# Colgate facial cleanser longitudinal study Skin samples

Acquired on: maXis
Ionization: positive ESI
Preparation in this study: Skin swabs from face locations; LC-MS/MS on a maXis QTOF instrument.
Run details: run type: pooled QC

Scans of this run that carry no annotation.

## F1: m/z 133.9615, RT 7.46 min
86.095 15
92.900 9
98.958 9
102.959 16
115.965 32
123.965 100

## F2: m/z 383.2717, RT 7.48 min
189.138 22
325.269 12
361.176 9
363.303 12
365.238 16
381.180 7
381.267 7
381.291 9
381.337 10
383.274 100

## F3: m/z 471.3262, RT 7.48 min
222.376 5
234.945 10
299.434 6
310.161 11
471.327 100

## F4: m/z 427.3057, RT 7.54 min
181.078 31
208.956 75
223.088 71
237.106 49
238.113 30
324.185 44
330.771 32
367.219 100
384.986 44
391.001 19
393.379 42
423.060 57
425.282 53

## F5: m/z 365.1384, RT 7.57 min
177.087 9
256.122 3
300.849 8
307.227 9
309.161 12
337.182 10
363.204 9
363.235 10
365.135 100

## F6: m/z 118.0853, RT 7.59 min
98.950 11
118.088 100

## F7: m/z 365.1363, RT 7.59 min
111.080 12
198.862 10
237.118 12
244.106 7
254.072 12
256.969 6
257.080 8
302.094 9
335.141 10
346.272 20
365.139 100

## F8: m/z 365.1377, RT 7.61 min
206.897 10
241.209 10
246.152 9
300.871 6
340.076 2
348.062 5
363.123 11
363.166 7
363.249 10
365.137 100

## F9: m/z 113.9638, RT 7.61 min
108.955 36
113.963 100

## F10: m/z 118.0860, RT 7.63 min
98.951 13
99.116 5
110.951 3
118.088 100

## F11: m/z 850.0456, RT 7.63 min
157.981 4
261.097 5
267.004 9
268.914 7
294.045 6
297.152 9
297.938 6
309.076 5
319.930 5
328.976 16
337.944 6
339.939 7
346.991 6
365.281 5
391.939 12
410.970 6
411.931 5
440.996 5
453.949 5
457.285 6
471.963 19
487.324 4
543.938 5
543.979 8
563.949 5
583.969 5
642.569 5
675.977 19
693.992 5
695.981 6
805.568 5
808.002 100
809.004 10
809.050 8
824.791 8
850.048 43

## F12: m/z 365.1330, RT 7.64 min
150.134 16
195.023 12
265.141 9
269.073 14
336.895 8
349.166 13
363.162 9
365.131 100

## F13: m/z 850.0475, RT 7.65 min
155.004 5
175.984 4
181.082 4
193.995 5
200.955 4
228.897 4
229.913 4
246.924 5
248.917 11
250.922 7
256.961 5
259.082 5
278.975 4
279.233 4
319.928 8
328.960 5
334.973 4
337.103 4
337.949 4
359.942 5
375.958 4
433.961 5
451.931 4
503.950 5
543.958 10
563.957 7
564.948 4
607.960 5
675.975 13
695.998 7
711.680 4
788.009 4
807.997 100
808.995 19
847.081 4
850.052 21

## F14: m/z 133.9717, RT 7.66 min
123.965 100
124.966 14

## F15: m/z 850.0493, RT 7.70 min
175.987 11
181.084 4
221.150 5
225.923 5
227.136 5
233.953 5
236.942 6
246.934 6
253.193 5
285.726 3
359.942 6
370.973 7
387.823 3
409.952 6
411.952 6
434.110 7
451.944 6
459.730 5
471.930 4
513.063 5
519.251 5
583.996 4
635.949 5
636.951 5
669.600 5
675.964 4
676.011 10
694.002 3
731.144 5
746.758 3
762.444 4
808.000 100
809.024 16
810.005 5
811.009 4
850.047 51

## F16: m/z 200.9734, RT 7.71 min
157.096 63
171.097 55
200.971 100

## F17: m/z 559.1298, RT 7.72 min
201.056 5
223.065 4
227.040 3
253.100 3
285.023 4
285.999 3
286.998 4
301.051 3
302.060 5
304.029 4
311.293 4
321.931 6
332.314 3
337.088 4
357.077 1
358.083 5
371.093 4
373.100 14
373.383 2
374.094 4
431.079 3
431.148 5
498.223 3
525.283 3
538.959 3
557.277 4
559.130 100

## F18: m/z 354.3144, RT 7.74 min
95.017 7
129.070 6
165.095 10
197.074 7
208.192 4
230.144 10
244.005 5
247.881 6
253.097 5
275.153 7
292.257 7
313.285 6
317.217 3
330.882 7
331.297 51
332.303 9
333.286 6
349.312 12
352.276 7
354.318 100

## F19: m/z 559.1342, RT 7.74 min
98.070 11
171.062 9
193.087 12
309.140 11
332.958 14
358.067 26
365.092 18
365.131 5
368.892 5
373.095 8
404.041 12
409.024 10
418.891 6
423.186 7
432.261 14
439.940 10
479.440 15
515.319 15
522.756 3
533.153 7
549.308 9
557.278 12
559.131 100

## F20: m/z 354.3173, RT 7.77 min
97.100 20
101.037 7
128.100 22
147.086 17
161.101 16
177.176 26
184.886 19
204.184 19
212.169 17
230.138 14
290.124 6
295.198 16
295.279 17
313.287 28
314.274 12
331.300 100
332.307 40
337.209 20
349.311 28
354.317 66

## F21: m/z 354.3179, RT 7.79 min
142.944 28
149.135 23
231.146 25
292.144 13
292.247 16
311.290 14
313.286 38
314.290 19
331.300 100
332.305 18
349.320 20
354.316 100

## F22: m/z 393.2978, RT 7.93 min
157.120 9
171.104 10
207.019 6
257.223 6
335.189 6
342.665 6
390.300 2
390.442 3
393.294 100

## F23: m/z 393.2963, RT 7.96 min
149.024 5
167.031 10
235.068 6
281.042 4
305.142 4
312.290 3
333.198 12
337.100 11
377.272 5
391.292 5
393.295 100

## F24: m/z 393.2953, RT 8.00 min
87.045 12
243.847 8
347.190 10
353.181 8
391.210 8
391.253 9
393.297 100

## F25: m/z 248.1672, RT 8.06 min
124.086 100
128.009 24
149.018 13
165.115 18
165.926 19
189.116 15
190.116 20
206.135 31
206.208 5
219.176 17
220.054 4

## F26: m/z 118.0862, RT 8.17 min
80.938 14
98.950 8
100.039 11
100.110 11
116.066 9
118.084 100

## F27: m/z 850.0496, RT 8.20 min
185.940 4
186.034 3
208.963 7
236.951 7
238.950 3
246.915 3
254.972 4
261.952 3
297.924 4
299.938 5
317.933 3
339.938 4
351.216 5
357.938 3
382.156 3
391.935 3
411.966 3
431.953 4
452.933 5
453.970 9
471.230 3
472.951 3
528.068 4
543.940 5
563.971 4
635.994 3
655.963 4
658.980 5
675.973 3
751.101 4
805.518 3
807.998 100
808.568 4
808.993 8
810.032 8
850.044 29

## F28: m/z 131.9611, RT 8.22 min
103.957 16
121.968 100
123.921 5
123.963 12
131.964 12

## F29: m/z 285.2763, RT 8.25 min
81.071 100
89.061 93
91.928 18
111.080 56
245.081 59
261.889 50
262.945 70

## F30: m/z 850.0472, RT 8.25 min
175.133 8
195.068 6
228.903 5
245.931 13
247.904 5
247.928 5
248.144 5
279.980 4
299.927 8
300.926 5
301.141 4
302.966 5
317.945 6
319.935 10
339.929 4
339.954 5
355.063 4
365.342 5
421.233 5
431.944 6
440.987 5
451.953 7
453.212 4
459.946 4
517.386 5
543.967 9
563.975 13
583.963 7
675.991 9
676.985 5
716.982 5
749.976 5
808.002 100
809.001 22
817.640 5
850.049 49

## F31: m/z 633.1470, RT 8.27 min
101.098 6
147.118 8
197.071 8
197.921 7
224.066 6
225.044 8
261.113 11
262.174 8
277.184 4
283.020 7
299.053 6
312.104 7
317.175 7
321.245 8
338.113 5
353.307 7
355.064 8
357.073 7
359.069 3
371.110 7
372.112 11
373.097 18
379.247 5
393.302 3
413.363 8
431.069 7
445.109 5
466.739 2
527.349 5
550.969 7
595.955 6
631.353 8
631.383 9
631.483 8
633.149 100

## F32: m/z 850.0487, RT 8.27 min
179.099 5
194.087 6
227.924 8
237.948 8
248.917 6
250.910 8
256.971 6
285.028 9
288.004 7
292.900 6
299.918 8
319.925 14
343.205 5
362.801 8
389.326 7
411.927 6
413.268 6
429.953 6
431.947 6
442.972 7
482.998 6
561.963 7
562.944 7
563.952 9
566.945 6
583.975 6
655.964 16
675.979 23
676.987 6
696.988 7
807.908 7
807.989 100
808.986 17
809.015 15
810.013 15
850.041 40

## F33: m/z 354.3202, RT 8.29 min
77.009 13
113.027 18
113.078 16
115.084 22
149.097 11
184.955 15
230.144 20
235.232 13
287.145 18
293.173 11
295.143 5
313.292 14
314.389 8
315.304 18
331.301 100
332.304 47
333.305 16
333.402 4
335.292 11
336.171 8
349.316 10
351.310 14
352.214 16

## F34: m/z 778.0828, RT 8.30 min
184.068 11
184.963 12
214.962 14
233.972 6
235.977 9
245.930 9
250.248 7
275.199 9
282.918 8
302.935 5
317.931 6
337.124 7
409.947 15
419.997 9
420.988 7
423.389 8
430.946 9
431.958 10
449.972 10
478.220 5
484.965 8
513.965 6
541.967 5
542.920 8
551.084 8
561.960 12
562.002 6
579.977 6
581.354 6
588.219 6
662.973 5
693.992 100
694.988 13
736.036 21
776.278 5
778.081 19

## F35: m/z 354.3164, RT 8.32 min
117.075 33
131.088 26
139.151 25
219.043 19
234.188 20
264.166 23
285.259 18
291.023 11
295.295 25
313.298 19
330.287 24
331.297 100
331.337 12
331.691 9
331.755 17
332.299 32
354.315 98

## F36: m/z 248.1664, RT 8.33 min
124.087 100
165.105 9
189.112 14
206.139 29
227.029 9

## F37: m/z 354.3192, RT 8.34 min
95.015 19
109.064 6
120.049 5
123.083 17
131.090 17
140.001 8
145.105 11
147.088 13
155.152 15
223.094 18
226.946 9
231.031 14
312.113 18
312.312 7
313.285 27
314.294 20
318.236 22
331.301 100
332.305 38
333.312 14
349.312 17

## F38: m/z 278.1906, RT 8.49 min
84.078 16
117.075 17
149.106 9
166.086 13
191.078 7
205.096 15
233.122 14
234.144 14
234.221 13
237.146 6
259.178 11
278.188 100

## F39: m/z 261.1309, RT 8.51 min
260.103 31
261.098 5
261.129 100

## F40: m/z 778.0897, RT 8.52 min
97.066 19
101.068 16
125.098 19
165.086 12
183.103 17
203.131 17
262.218 14
294.205 11
296.974 12
319.945 16
359.229 15
359.933 11
373.089 11
377.277 15
401.945 14
407.296 13
431.959 12
449.960 13
450.947 12
469.976 16
514.971 11
536.323 11
561.977 11
579.989 10
600.929 13
613.045 11
616.966 15
619.232 10
693.991 100
695.012 32
736.032 30
737.032 15
775.327 11
776.477 13
776.587 19
778.081 32
